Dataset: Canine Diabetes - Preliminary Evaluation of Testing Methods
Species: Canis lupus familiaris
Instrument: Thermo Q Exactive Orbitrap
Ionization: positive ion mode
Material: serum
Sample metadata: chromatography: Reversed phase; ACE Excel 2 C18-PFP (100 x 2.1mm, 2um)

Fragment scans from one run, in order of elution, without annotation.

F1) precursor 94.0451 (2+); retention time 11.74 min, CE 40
strong (>30%): 71.029 80.034
medium (5-30%): 68.527 82.537 59.521 71.530 72.028 80.535
weak (<5%): 62.024 118.035 100.024 89.040 91.542 50.516 77.532 77.008 81.033 54.034 69.525 96.045

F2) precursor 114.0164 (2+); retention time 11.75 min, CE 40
strong (>30%): 71.029 80.034
medium (5-30%): 82.537 59.521 68.527 71.530
weak (<5%): 91.001 91.542 62.024 99.006 80.535 74.060 100.024 118.035 90.001 121.966 50.516 91.999

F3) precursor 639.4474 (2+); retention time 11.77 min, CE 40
strong (>30%): 89.060
medium (5-30%): 133.086 92.083 145.122 101.096 177.112 802.630 796.969 122.586 285.649 103.076 184.949 180.363 159.138 124.158 123.911

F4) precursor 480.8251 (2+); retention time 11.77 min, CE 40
strong (>30%): 89.059
medium (5-30%): 785.478 683.415 638.342 829.505 341.050 391.902 93.227 103.262 145.123 165.241 115.847 82.993 356.401 90.117 103.953

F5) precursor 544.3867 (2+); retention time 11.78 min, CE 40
strong (>30%): 89.060 184.073
medium (5-30%): 133.085 619.088 619.451 87.044 96.713 135.444 86.097 100.511

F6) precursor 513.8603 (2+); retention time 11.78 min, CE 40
strong (>30%): 89.060
medium (5-30%): 240.380 175.571 316.200 257.945 136.189 103.075 108.796

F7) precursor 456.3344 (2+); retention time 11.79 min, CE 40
strong (>30%): 89.060
medium (5-30%): 101.096 133.086 145.122 103.075 87.044 159.138 85.065
weak (<5%): 131.106 147.101 73.029 87.080 191.129 555.761 189.149 73.065 177.112 101.060 106.623 859.298 203.165 404.246 99.080 96.116 298.500 144.225 92.163 200.996

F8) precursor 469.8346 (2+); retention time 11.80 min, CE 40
strong (>30%): 89.060
medium (5-30%): 133.086 115.112 276.585 268.186 334.806 657.662 214.304 138.671 205.532 73.061 87.044 161.335

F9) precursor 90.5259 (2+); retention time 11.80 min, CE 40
strong (>30%): 56.965 51.560 101.858 158.844 72.613 117.757 145.942 96.265 127.573

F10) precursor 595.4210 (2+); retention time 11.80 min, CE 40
strong (>30%): 89.060
medium (5-30%): 133.086 101.096 87.044 103.075 177.112 145.123 203.164 189.149
weak (<5%): 131.106 191.128 117.091 90.063 147.101 101.060 742.332 560.274 811.831 83.086 316.637 152.886 143.586 408.975 120.507

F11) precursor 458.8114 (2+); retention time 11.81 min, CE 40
strong (>30%): 89.060 639.391 785.475 595.363 741.456 852.776
medium (5-30%): 127.454 517.402 240.247 234.476 189.176 216.168 155.861 153.622 73.966

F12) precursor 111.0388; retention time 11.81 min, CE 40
strong (>30%): 97.010 87.004 88.004
medium (5-30%): 98.007 89.002 96.010 106.015 72.937
weak (<5%): 90.948 56.965

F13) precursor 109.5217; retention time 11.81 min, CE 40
strong (>30%): 87.004
medium (5-30%): 96.009 74.998 84.003 72.937 86.006
weak (<5%): 77.999 90.948 98.014 71.940

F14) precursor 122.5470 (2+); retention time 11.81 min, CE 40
strong (>30%): 88.023 79.018 56.965 76.515 67.510
medium (5-30%): 58.505 97.029 70.013 90.526 99.531 88.525 85.521
weak (<5%): 79.520 61.007 68.012 74.975

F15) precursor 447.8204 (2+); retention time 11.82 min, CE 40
strong (>30%): 89.060
medium (5-30%): 87.044 103.076 101.096 248.401 101.760 73.029 235.023 171.101 159.137 172.843 132.458 152.115 194.285

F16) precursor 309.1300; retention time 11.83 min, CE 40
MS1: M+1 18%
strong (>30%): 309.130
medium (5-30%): 92.083 213.037 205.001 278.863 195.190

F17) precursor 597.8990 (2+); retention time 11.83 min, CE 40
strong (>30%): 89.060
medium (5-30%): 240.213 104.213 399.432 107.856 203.309 161.727 110.289 203.414 148.250 116.475 109.281

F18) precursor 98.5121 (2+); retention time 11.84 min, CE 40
strong (>30%): 57.045
medium (5-30%): 56.050 72.044 58.029 56.965 63.620 55.187 104.996 98.511 52.625

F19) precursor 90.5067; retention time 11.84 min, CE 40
strong (>30%): 56.965 52.818 79.337 65.415 61.000

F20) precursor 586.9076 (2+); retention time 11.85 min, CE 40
strong (>30%): 89.060 133.086
medium (5-30%): 87.044 806.365 920.168 355.993 223.906 405.584

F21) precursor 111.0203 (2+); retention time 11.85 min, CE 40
strong (>30%): 97.010 87.004 88.004 115.964
medium (5-30%): 113.964 133.975 131.974 96.010 98.007 106.015 76.515 89.002 99.512 117.959 72.937 98.512
weak (<5%): 56.965 85.521 116.972 101.328 184.795 56.005 89.197 64.716 100.134 113.526 84.374 55.390

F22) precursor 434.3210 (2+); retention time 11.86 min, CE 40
strong (>30%): 89.060
medium (5-30%): 101.096 133.086 103.075 87.044 87.080 92.083 147.102 101.060 203.165 83.086 77.042 73.029 145.122 191.127 93.036 159.138
weak (<5%): 411.215 69.070 287.686 105.073 73.065 420.588 124.369 648.106 128.450 85.065 535.080

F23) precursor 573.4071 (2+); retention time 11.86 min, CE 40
strong (>30%): 89.060 133.086
medium (5-30%): 101.096 87.044 159.138 145.122 203.164 177.112 103.076 147.101 101.060
weak (<5%): 189.148 131.106 191.127 836.447 85.065 83.086 90.064 714.931 260.643 92.075 137.507 87.080 128.622 88.473 200.343 123.836 107.071

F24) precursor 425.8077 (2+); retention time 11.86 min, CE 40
strong (>30%): 89.060
medium (5-30%): 103.076 191.127 93.776 159.136 173.153 357.208 311.266 203.283 105.905 122.141 150.347 61.645

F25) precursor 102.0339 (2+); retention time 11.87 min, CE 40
strong (>30%): 60.045 56.965
medium (5-30%): 76.515 67.510 59.061 88.023 79.018 61.040 58.505
weak (<5%): 61.048 85.520 99.531 97.029 202.382 78.731

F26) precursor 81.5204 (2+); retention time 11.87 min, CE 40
strong (>30%): 54.034 92.083
medium (5-30%): 54.905 99.625 109.306 59.700 122.431 68.284 163.433

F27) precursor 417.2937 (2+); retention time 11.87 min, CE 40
strong (>30%): 59.049 89.060
medium (5-30%): 459.048 179.770 78.776 97.621 89.037 342.603 104.060 73.011

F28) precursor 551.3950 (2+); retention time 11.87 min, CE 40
strong (>30%): 89.060
medium (5-30%): 145.122 133.086 101.096 87.044 103.075 177.112 101.060
weak (<5%): 189.149 159.138 87.081 147.102 191.129 83.085 117.090 203.165 92.075 107.071 130.086 131.107 153.260 90.063 429.316 405.289 140.744 78.586 176.188 461.428

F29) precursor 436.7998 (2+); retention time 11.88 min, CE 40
strong (>30%): 697.429 639.391 741.459 89.060 101.096 780.840 135.585 340.265 162.707 353.291 114.854 478.301 135.517 325.559 185.085 82.802

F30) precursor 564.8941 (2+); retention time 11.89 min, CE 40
strong (>30%): 89.060
medium (5-30%): 133.086 103.075 861.372 640.897 639.351 198.360 190.795 264.382 116.895 87.044 83.076 118.242 180.061 84.195 101.096
